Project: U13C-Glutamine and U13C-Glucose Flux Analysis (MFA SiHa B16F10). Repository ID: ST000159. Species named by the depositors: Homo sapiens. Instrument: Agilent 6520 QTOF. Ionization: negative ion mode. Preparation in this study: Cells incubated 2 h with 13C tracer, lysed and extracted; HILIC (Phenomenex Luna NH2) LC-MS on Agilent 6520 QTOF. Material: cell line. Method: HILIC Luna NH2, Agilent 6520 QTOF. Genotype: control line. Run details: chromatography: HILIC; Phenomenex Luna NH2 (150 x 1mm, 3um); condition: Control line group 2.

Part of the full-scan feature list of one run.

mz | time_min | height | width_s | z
500.278 | 3.18 | 3.6e3 | 16 | 1
436.282 | 3.18 | 2.9e3 | 16 | 1
480.308 | 3.20 | 3.2e3 | 18 | 1
325.184 | 3.22 | 1.1e4 | 15 | 1
478.294 | 3.22 | 3.5e3 | 18 | 1
747.562 | 3.23 | 3.0e3 | 23 | -
311.168 | 3.27 | 9.4e3 | 14 | 1
247.044 | 3.30 | 3.9e3 | 32 | 1
297.152 | 3.30 | 3.5e3 | 14 | 1
209.084 | 3.45 | 6.7e3 | 13 | 1
763.569 | 3.50 | 1.8e4 | 28 | 1
761.580 | 3.52 | 3.9e4 | 26 | -
616.470 | 3.52 | 7.5e3 | 26 | 1
327.234 | 3.52 | 5.1e3 | 16 | -
762.583 | 3.57 | 1.8e4 | 27 | -
215.032 | 3.63 | 1.4e4 | 31 | 1
283.264 | 3.67 | 7.7e4 | 16 | 1
248.972 | 3.67 | 8.6e3 | 790 | -
281.248 | 3.68 | 2.5e4 | 16 | 1
367.104 | 3.72 | 1.1e4 | 23 | -
269.248 | 3.72 | 3.8e3 | 18 | 1
187.006 | 3.73 | 1.2e4 | 14 | 1
279.232 | 3.73 | 3.4e3 | 17 | -
748.525 | 3.75 | 6.3e3 | 24 | 1
366.108 | 3.77 | 2.9e3 | 18 | -
255.232 | 3.78 | 1.0e5 | 17 | 1
750.527 | 3.78 | 1.2e4 | 22 | 1
753.537 | 3.78 | 7.5e3 | 22 | 1
351.219 | 3.78 | 3.4e3 | 17 | 1
747.519 | 3.80 | 1.3e4 | 23 | -
773.538 | 3.80 | 5.9e3 | 24 | 1
776.553 | 3.80 | 5.3e3 | 25 | 1
253.217 | 3.82 | 6.5e3 | 16 | 1
369.120 | 3.83 | 4.7e3 | 32 | -
241.217 | 3.90 | 4.7e3 | 17 | 1
373.125 | 3.95 | 4.4e4 | 39 | -
372.127 | 3.95 | 1.3e4 | 41 | -
227.201 | 3.97 | 8.0e3 | 18 | 1
181.071 | 4.08 | 2.1e4 | 33 | -
380.159 | 4.08 | 1.3e4 | 28 | -
375.140 | 4.10 | 3.8e4 | 28 | 1
381.159 | 4.10 | 2.9e4 | 28 | -
187.091 | 4.10 | 1.5e4 | 37 | -
883.533 | 4.10 | 8.3e3 | 21 | 1
374.140 | 4.12 | 1.4e4 | 30 | -
857.519 | 4.12 | 5.6e3 | 21 | 1
860.531 | 4.12 | 4.6e3 | 22 | -
269.217 | 4.12 | 3.0e3 | 13 | -
269.213 | 4.15 | 3.1e3 | 12 | 1
179.056 | 4.17 | 5.3e3 | 40 | -
89.042 | 4.20 | 8.0e3 | 38 | -
212.089 | 4.20 | 5.6e3 | 37 | -
909.549 | 4.20 | 4.2e3 | 20 | 1
559.209 | 4.20 | 3.9e3 | 35 | -
214.096 | 4.20 | 3.1e3 | 33 | -
92.035 | 4.22 | 3.8e4 | 36 | -
859.532 | 4.22 | 4.5e3 | 20 | -
378.146 | 4.23 | 7.7e4 | 31 | -
167.065 | 4.23 | 1.1e4 | 38 | -
227.099 | 4.23 | 4.2e3 | 35 | -
220.051 | 4.23 | 3.7e3 | 44 | -
130.087 | 4.25 | 4.2e5 | 35 | 1
185.076 | 4.25 | 8.0e4 | 38 | -
221.052 | 4.25 | 5.1e4 | 45 | -
118.041 | 4.25 | 3.2e4 | 35 | -
184.072 | 4.25 | 5.3e3 | 36 | -
371.153 | 4.25 | 3.2e3 | 29 | -
379.145 | 4.27 | 2.3e5 | 30 | -
123.048 | 4.27 | 2.0e4 | 35 | -
289.051 | 4.27 | 8.4e3 | 44 | -
911.563 | 4.27 | 5.2e3 | 24 | 1
136.051 | 4.27 | 4.5e3 | 37 | -
154.062 | 4.27 | 3.3e3 | 32 | -
316.170 | 4.28 | 2.4e5 | 27 | 1
565.228 | 4.28 | 1.9e4 | 29 | -
223.050 | 4.28 | 1.8e4 | 45 | -
720.496 | 4.28 | 1.6e4 | 23 | 1
310.150 | 4.28 | 1.3e4 | 29 | -
315.167 | 4.28 | 1.3e4 | 29 | -
105.038 | 4.28 | 8.8e3 | 32 | -
74.025 | 4.28 | 7.6e3 | 34 | -
283.163 | 4.28 | 5.7e3 | 30 | 1
199.170 | 4.28 | 3.0e3 | 21 | 1
61.021 | 4.30 | 2.0e4 | 35 | -
885.549 | 4.33 | 3.8e4 | 21 | 1
100.031 | 4.33 | 4.5e3 | 34 | -
836.535 | 4.33 | 3.8e3 | 34 | 1
564.229 | 4.35 | 7.7e3 | 30 | -
775.549 | 4.35 | 3.7e3 | 26 | 1
149.054 | 4.37 | 9.2e3 | 36 | -
861.547 | 4.37 | 5.5e3 | 33 | 1
890.569 | 4.37 | 3.3e3 | 26 | 1
132.092 | 4.37 | 2.9e3 | 34 | -
838.545 | 4.42 | 3.5e3 | 35 | 1
157.036 | 4.42 | 3.5e3 | 23 | -
835.533 | 4.43 | 5.7e3 | 31 | -
367.061 | 4.43 | 3.0e3 | 10 | -
465.170 | 4.50 | 4.2e3 | 7 | -
243.064 | 4.58 | 4.7e3 | 23 | 1
303.158 | 4.58 | 4.3e3 | 27 | -
269.148 | 4.60 | 5.0e3 | 19 | 1
302.155 | 4.63 | 6.0e4 | 27 | -
406.157 | 4.63 | 6.6e3 | 45 | -
213.084 | 4.65 | 3.4e3 | 32 | -
301.151 | 4.67 | 4.0e3 | 23 | -
405.154 | 4.68 | 1.9e4 | 46 | -
271.101 | 4.70 | 1.1e4 | 41 | -
465.171 | 4.70 | 5.3e3 | 32 | 1
342.159 | 4.70 | 2.9e3 | 70 | -
253.124 | 4.72 | 3.6e3 | 16 | -
118.072 | 4.72 | 3.5e3 | 12 | -
171.138 | 4.73 | 4.7e3 | 21 | 1
328.144 | 4.75 | 4.6e3 | 33 | -
116.072 | 4.77 | 3.8e5 | 32 | 1
255.132 | 4.78 | 1.0e4 | 22 | 1
599.231 | 4.78 | 5.3e3 | 47 | -
198.074 | 4.78 | 4.9e3 | 40 | -
746.512 | 4.82 | 8.5e3 | 57 | -
211.078 | 4.83 | 5.3e3 | 57 | -
156.064 | 4.83 | 3.1e3 | 35 | -
764.523 | 4.92 | 4.6e3 | 61 | 1
790.556 | 4.92 | 3.4e3 | 44 | -
157.123 | 4.95 | 2.4e4 | 19 | 1
772.529 | 5.00 | 3.3e3 | 37 | 1
866.580 | 5.08 | 3.9e3 | 34 | 1
863.564 | 5.10 | 8.0e3 | 29 | 1
192.050 | 5.12 | 6.1e3 | 20 | -
303.137 | 5.15 | 4.4e3 | 5 | -
350.155 | 5.17 | 3.1e4 | 18 | -
351.146 | 5.17 | 6.2e3 | 18 | 1
164.071 | 5.22 | 3.1e5 | 21 | 1
129.056 | 5.22 | 4.7e4 | 25 | -
333.094 | 5.22 | 5.7e3 | 25 | -
303.134 | 5.22 | 4.3e3 | 12 | 1
147.045 | 5.23 | 1.8e4 | 21 | -
376.143 | 5.23 | 4.6e3 | 19 | -
498.289 | 5.23 | 4.3e3 | 20 | 1
143.107 | 5.23 | 3.4e3 | 28 | -
246.075 | 5.25 | 3.1e3 | 22 | -
493.195 | 5.28 | 1.4e4 | 18 | 1
389.163 | 5.30 | 7.0e3 | 20 | -
390.154 | 5.30 | 4.0e3 | 18 | -
519.181 | 5.33 | 4.3e3 | 19 | 1
225.066 | 5.33 | 4.0e3 | 23 | -
722.512 | 5.35 | 1.8e4 | 39 | 1
344.134 | 5.35 | 1.2e4 | 19 | -
296.134 | 5.35 | 5.5e3 | 32 | 1
373.123 | 5.35 | 3.1e3 | 24 | -
307.112 | 5.37 | 1.1e5 | 27 | 1
487.175 | 5.37 | 4.1e3 | 15 | 1
203.082 | 5.38 | 8.9e4 | 20 | 1
323.107 | 5.38 | 3.6e3 | 24 | 1
615.230 | 5.42 | 1.1e4 | 19 | 1
229.134 | 5.42 | 7.1e3 | 27 | -
343.089 | 5.42 | 7.0e3 | 37 | -
88.041 | 5.42 | 3.6e3 | 27 | -
345.086 | 5.42 | 3.5e3 | 9 | -
751.538 | 5.42 | 3.1e3 | 56 | -
383.145 | 5.45 | 7.6e3 | 19 | -
748.527 | 5.47 | 1.3e4 | 49 | -
334.129 | 5.50 | 5.0e3 | 25 | -
749.530 | 5.53 | 6.9e3 | 54 | -
61.989 | 5.53 | 6.1e3 | 24 | -
148.043 | 5.57 | 4.2e4 | 24 | 1
370.107 | 5.57 | 1.6e4 | 21 | 1
179.056 | 5.58 | 1.2e5 | 35 | 1
328.108 | 5.60 | 8.6e3 | 20 | -
161.045 | 5.62 | 6.0e3 | 35 | -
221.013 | 5.62 | 5.4e3 | 22 | -
239.076 | 5.63 | 2.5e4 | 32 | -
201.037 | 5.63 | 6.9e3 | 34 | -
359.119 | 5.67 | 3.8e3 | 28 | -
215.032 | 5.78 | 7.9e3 | 54 | 1
826.590 | 5.88 | 3.0e3 | 50 | 1
114.056 | 5.90 | 6.7e3 | 32 | -
221.051 | 5.93 | 5.7e3 | 48 | -
852.606 | 6.02 | 3.3e3 | 45 | 1
371.059 | 6.23 | 8.2e3 | 23 | -
172.957 | 6.30 | 1.6e4 | 193 | -
391.123 | 6.35 | 4.4e3 | 60 | -
389.125 | 6.48 | 1.2e4 | 59 | 1
154.947 | 6.50 | 9.8e3 | 193 | -
353.148 | 6.52 | 6.3e3 | 74 | -
318.098 | 6.63 | 7.3e3 | 55 | -
174.015 | 6.65 | 4.0e3 | 56 | -
316.116 | 6.73 | 2.2e4 | 55 | 1
319.126 | 6.75 | 9.4e3 | 53 | -
171.006 | 6.77 | 9.2e3 | 55 | -
352.083 | 6.77 | 4.5e3 | 55 | -
242.175 | 6.78 | 1.5e4 | 23 | 1
834.529 | 6.78 | 4.9e3 | 39 | -
242.080 | 6.80 | 1.3e4 | 53 | 1
245.089 | 6.80 | 4.7e3 | 50 | -
321.107 | 6.80 | 3.1e3 | 31 | -
130.052 | 6.85 | 4.7e3 | 40 | -
818.591 | 6.87 | 1.2e4 | 68 | -
193.059 | 6.87 | 3.1e3 | 36 | -
417.073 | 6.90 | 1.0e4 | 4 | -
767.541 | 6.90 | 3.1e3 | 66 | -
819.594 | 6.95 | 5.9e3 | 69 | -
572.480 | 6.95 | 4.8e3 | 31 | -
822.597 | 6.95 | 3.6e3 | 65 | -
192.066 | 6.97 | 1.3e4 | 26 | -
823.591 | 6.97 | 3.5e3 | 60 | -
821.595 | 7.03 | 7.4e3 | 61 | -
836.543 | 7.07 | 4.1e3 | 56 | -
766.538 | 7.08 | 5.7e3 | 69 | -
820.580 | 7.12 | 5.9e3 | 66 | -
599.232 | 7.15 | 2.9e3 | 63 | -
176.042 | 7.18 | 5.3e3 | 89 | -
228.160 | 7.30 | 3.3e3 | 24 | -
844.607 | 7.43 | 4.0e3 | 74 | -
389.123 | 7.48 | 4.4e3 | 34 | -
760.512 | 7.50 | 6.3e3 | 33 | 1
786.528 | 7.50 | 5.9e3 | 38 | 1
742.538 | 7.52 | 3.1e3 | 71 | -
146.027 | 7.57 | 3.9e3 | 31 | -
437.168 | 7.63 | 4.9e3 | 26 | 1
812.544 | 7.63 | 3.8e3 | 39 | 1
166.017 | 7.63 | 3.8e3 | 27 | -
181.068 | 7.65 | 2.5e4 | 28 | -
392.137 | 7.65 | 5.5e3 | 27 | -
405.153 | 7.65 | 5.3e3 | 55 | -
163.039 | 7.68 | 6.8e3 | 24 | -
180.065 | 7.70 | 2.4e5 | 28 | -
399.095 | 7.70 | 4.5e3 | 21 | 1
262.069 | 7.70 | 3.7e3 | 35 | -
354.031 | 7.70 | 3.5e3 | 25 | -
182.071 | 7.70 | 3.0e3 | 27 | -
383.121 | 7.72 | 1.0e4 | 21 | -
178.049 | 7.73 | 1.3e4 | 26 | -
202.047 | 7.75 | 1.0e4 | 34 | -
218.021 | 7.75 | 3.8e3 | 31 | -
327.061 | 7.90 | 3.8e3 | 16 | -
126.004 | 7.95 | 3.0e3 | 29 | -
124.007 | 8.03 | 5.7e4 | 29 | -
249.030 | 8.23 | 3.0e3 | 28 | -
141.016 | 8.40 | 3.2e3 | 212 | -
232.923 | 8.40 | 3.0e3 | 39 | -
790.551 | 8.43 | 3.1e3 | 85 | 1
789.547 | 8.52 | 7.4e3 | 81 | -
788.544 | 8.60 | 1.5e4 | 83 | -
635.208 | 8.62 | 3.3e3 | 75 | -
345.089 | 8.87 | 4.8e3 | 24 | -
74.024 | 8.95 | 9.4e3 | 41 | -
118.049 | 8.98 | 6.1e4 | 47 | -
443.130 | 9.00 | 5.8e3 | 83 | -
176.007 | 9.00 | 3.0e3 | 35 | -
441.131 | 9.02 | 1.3e4 | 86 | -
325.029 | 9.02 | 5.1e3 | 69 | -
247.039 | 9.07 | 2.2e4 | 74 | 1
249.035 | 9.12 | 9.7e3 | 73 | -
345.088 | 9.17 | 5.8e3 | 43 | -
274.050 | 9.17 | 4.9e3 | 78 | -
248.042 | 9.18 | 3.2e3 | 37 | -
442.133 | 9.25 | 4.3e3 | 85 | -
331.101 | 9.27 | 3.3e3 | 39 | -
780.565 | 9.27 | 3.0e3 | 67 | -
367.242 | 9.30 | 6.1e3 | 62 | -
221.051 | 9.33 | 1.3e4 | 38 | -
258.919 | 9.38 | 1.1e4 | 22 | -
208.932 | 9.38 | 5.4e3 | 34 | -
329.092 | 9.38 | 3.0e3 | 67 | -
261.054 | 9.40 | 5.8e3 | 64 | -
223.048 | 9.40 | 5.1e3 | 44 | -
330.917 | 9.42 | 6.1e3 | 23 | 1
312.907 | 9.42 | 4.6e3 | 19 | 1
257.923 | 9.42 | 3.2e3 | 20 | -
174.086 | 9.43 | 2.3e4 | 26 | -
131.081 | 9.45 | 1.7e4 | 25 | -
145.060 | 9.48 | 4.1e3 | 18 | -
955.971 | 9.50 | 1.5e4 | 53 | 1
216.067 | 9.52 | 9.5e3 | 10 | -
219.077 | 9.53 | 1.2e4 | 10 | -
273.984 | 9.53 | 6.1e3 | 18 | 1
218.080 | 9.53 | 3.7e3 | 10 | -
186.110 | 9.53 | 3.3e3 | 13 | -
270.974 | 9.55 | 4.3e3 | 17 | 1
227.031 | 9.57 | 7.6e3 | 13 | -
301.999 | 9.57 | 4.7e3 | 15 | -
224.021 | 9.58 | 9.2e3 | 16 | -
190.051 | 9.60 | 5.9e4 | 8 | 1
193.061 | 9.60 | 4.1e4 | 8 | 1
187.041 | 9.60 | 2.1e4 | 8 | -
189.054 | 9.60 | 1.5e4 | 8 | -
192.063 | 9.60 | 1.3e4 | 8 | -
186.044 | 9.60 | 5.0e3 | 8 | -
186.113 | 9.60 | 3.1e3 | 16 | -
291.995 | 9.62 | 3.9e3 | 13 | 1
181.050 | 9.63 | 4.5e3 | 16 | -
221.011 | 9.65 | 3.8e3 | 5 | 1
305.009 | 9.65 | 3.6e3 | 14 | -
189.040 | 9.88 | 5.6e3 | 14 | -
285.100 | 10.05 | 3.1e3 | 138 | -
322.076 | 10.07 | 6.7e3 | 18 | 1
438.164 | 10.08 | 3.8e3 | 13 | -
254.080 | 10.12 | 1.0e4 | 19 | 1
218.103 | 10.15 | 1.7e5 | 20 | 1
146.081 | 10.17 | 8.2e3 | 20 | 1
437.212 | 10.17 | 8.1e3 | 14 | -
128.035 | 10.30 | 1.7e4 | 17 | 1
152.995 | 10.38 | 3.6e3 | 17 | -
154.062 | 10.50 | 3.2e4 | 40 | -
214.048 | 10.57 | 1.1e4 | 20 | -
176.044 | 10.60 | 5.6e3 | 74 | -
155.064 | 10.63 | 3.0e3 | 47 | -
146.045 | 10.67 | 8.2e3 | 19 | -
148.052 | 10.67 | 4.2e3 | 15 | -
417.074 | 10.82 | 3.3e3 | 7 | -
273.629 | 10.85 | 3.2e3 | 19 | -
273.127 | 10.90 | 9.3e3 | 20 | -
135.030 | 11.17 | 6.4e3 | 36 | -
247.038 | 11.27 | 3.2e3 | 9 | -
254.960 | 11.35 | 3.8e3 | 82 | -
216.098 | 11.43 | 5.6e3 | 26 | -
263.011 | 11.75 | 5.8e3 | 66 | 1
405.156 | 11.75 | 4.0e3 | 299 | -
532.981 | 11.80 | 3.6e3 | 47 | -
141.017 | 11.82 | 1.6e5 | 74 | 1
434.947 | 11.82 | 4.1e3 | 68 | -
305.022 | 11.83 | 1.6e4 | 52 | -
181.009 | 11.85 | 6.2e3 | 92 | -
410.987 | 11.87 | 1.4e4 | 54 | -
387.025 | 11.87 | 1.2e4 | 49 | 1
358.943 | 11.87 | 3.2e3 | 59 | 1
328.984 | 11.88 | 1.6e4 | 71 | -
574.991 | 11.88 | 3.5e3 | 42 | -
258.986 | 11.88 | 3.0e3 | 114 | -
492.989 | 11.90 | 7.6e3 | 46 | 1
469.027 | 11.90 | 4.9e3 | 40 | -
280.969 | 11.92 | 3.6e3 | 88 | -
223.020 | 11.95 | 1.2e4 | 54 | -
59.015 | 11.97 | 3.3e4 | 80 | -
340.989 | 11.97 | 2.9e3 | 63 | -
450.978 | 11.98 | 5.3e3 | 57 | 1
345.015 | 12.00 | 1.3e4 | 56 | -
427.016 | 12.00 | 6.8e3 | 47 | -
245.043 | 12.05 | 3.7e3 | 18 | -
368.976 | 12.10 | 7.8e3 | 71 | 1
276.942 | 12.10 | 3.0e3 | 122 | -
246.981 | 12.15 | 1.6e4 | 92 | -
176.983 | 12.18 | 1.9e4 | 133 | -
151.026 | 12.18 | 1.0e4 | 17 | 1
195.051 | 12.18 | 3.1e3 | 17 | -
352.945 | 12.27 | 5.2e3 | 86 | 1
254.960 | 12.35 | 3.8e3 | 90 | 1
286.973 | 12.40 | 7.2e3 | 89 | -
310.933 | 12.40 | 3.0e3 | 68 | -
204.970 | 12.50 | 6.2e3 | 116 | -
198.965 | 12.53 | 5.2e3 | 140 | -
270.941 | 12.58 | 5.7e3 | 105 | -
400.867 | 12.65 | 4.6e3 | 70 | -
173.104 | 12.73 | 4.9e3 | 51 | -
334.896 | 12.92 | 5.5e3 | 74 | -
294.903 | 13.15 | 8.7e3 | 81 | 1
270.938 | 13.20 | 3.1e3 | 21 | -
167.021 | 13.23 | 4.6e3 | 16 | 1
228.931 | 13.25 | 7.0e3 | 82 | -
188.939 | 13.33 | 1.8e4 | 113 | -
194.940 | 13.37 | 4.0e3 | 162 | -
116.963 | 13.40 | 6.6e3 | 142 | -
156.953 | 13.40 | 3.8e3 | 116 | -
132.031 | 13.62 | 5.4e3 | 19 | -
135.040 | 13.63 | 3.2e3 | 19 | -
154.012 | 13.65 | 3.3e3 | 19 | -
150.059 | 13.70 | 6.8e3 | 17 | -
170.034 | 13.71 | 6.2e3 | 18 | -
172.041 | 13.71 | 3.2e3 | 17 | -
151.063 | 13.73 | 4.7e3 | 18 | -
171.038 | 13.73 | 4.0e3 | 16 | -
128.035 | 13.73 | 3.0e3 | 17 | -
146.046 | 13.75 | 2.3e4 | 17 | -
148.053 | 13.75 | 1.3e4 | 18 | -
147.049 | 13.75 | 5.4e3 | 17 | -
168.028 | 13.77 | 9.1e3 | 18 | -
149.056 | 13.77 | 8.2e3 | 19 | -
122.968 | 14.01 | 9.1e3 | 105 | -
145.098 | 14.03 | 8.2e3 | 49 | -
545.070 | 14.10 | 3.1e3 | 20 | -
175.043 | 14.18 | 2.3e4 | 362 | -
275.119 | 14.68 | 3.2e3 | 15 | -
244.058 | 14.80 | 5.5e3 | 26 | -
78.960 | 14.80 | 4.4e3 | 22 | -
168.043 | 14.81 | 1.3e4 | 23 | -
96.971 | 14.81 | 8.4e3 | 22 | -
122.979 | 14.81 | 6.3e3 | 14 | -
242.080 | 14.85 | 1.2e4 | 22 | 1
182.059 | 14.86 | 8.5e3 | 24 | -
278.047 | 14.86 | 4.2e3 | 23 | 1
311.092 | 15.33 | 5.1e3 | 27 | 1
308.083 | 15.35 | 1.9e4 | 20 | -
309.087 | 15.35 | 9.3e3 | 21 | -
310.089 | 15.35 | 8.0e3 | 24 | -
306.077 | 15.36 | 4.1e4 | 25 | 1
330.066 | 15.36 | 3.1e3 | 13 | -
328.059 | 15.38 | 5.6e3 | 28 | 1
353.049 | 15.43 | 8.2e4 | 20 | 1
375.031 | 15.43 | 3.0e3 | 19 | -
355.050 | 15.48 | 6.4e3 | 14 | -
199.969 | 15.48 | 2.9e3 | 15 | -
